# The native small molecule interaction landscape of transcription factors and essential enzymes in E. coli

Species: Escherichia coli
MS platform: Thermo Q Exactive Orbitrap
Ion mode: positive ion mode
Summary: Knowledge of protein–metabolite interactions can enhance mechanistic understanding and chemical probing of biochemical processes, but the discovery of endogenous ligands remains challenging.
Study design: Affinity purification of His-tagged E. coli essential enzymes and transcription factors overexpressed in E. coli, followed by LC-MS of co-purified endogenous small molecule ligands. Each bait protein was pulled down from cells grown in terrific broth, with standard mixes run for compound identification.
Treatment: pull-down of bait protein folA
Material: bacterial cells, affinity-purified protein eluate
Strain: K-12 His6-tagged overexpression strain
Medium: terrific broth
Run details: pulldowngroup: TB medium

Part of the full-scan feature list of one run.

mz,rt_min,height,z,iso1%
436.014,1.04,2.5e6,1,13
392.024,1.04,2.4e6,-,-
136.112,1.04,2.0e6,1,11
497.988,1.04,1.9e6,-,-
352.032,1.04,1.6e6,1,12
370.043,1.04,1.6e6,1,8
432.017,1.04,1.6e6,-,-
541.978,1.04,1.2e6,1,14
173.078,1.04,1.1e6,-,-
414.032,1.04,8.5e5,-,-
217.104,1.04,8.0e5,-,-
326.053,1.04,7.7e5,-,-
171.062,1.04,6.3e5,-,-
643.997,1.04,5.8e5,-,-
259.115,1.04,5.6e5,-,-
299.916,1.04,4.7e5,-,-
303.140,1.04,4.4e5,-,-
349.182,1.04,4.1e5,-,-
393.208,1.04,3.6e5,-,-
437.235,1.04,3.6e5,-,-
333.151,1.04,3.5e5,-,-
195.060,1.04,3.4e5,-,-
588.785,1.04,3.3e5,-,-
460.012,1.04,3.1e5,-,-
354.876,1.04,3.0e5,-,-
157.083,1.04,3.0e5,-,-
771.942,1.04,2.9e5,-,-
672.767,1.04,2.8e5,-,-
500.858,1.04,2.7e5,-,-
233.944,1.04,2.7e5,-,-
694.750,1.04,2.6e5,-,-
606.822,1.04,2.6e5,-,-
307.114,1.04,2.5e5,-,-
193.044,1.04,2.4e5,-,-
712.785,1.04,2.4e5,-,-
525.287,1.04,2.2e5,-,-
566.804,1.04,2.2e5,-,-
329.096,1.04,2.1e5,-,-
939.905,1.04,2.0e5,-,-
727.979,1.04,2.0e5,-,-
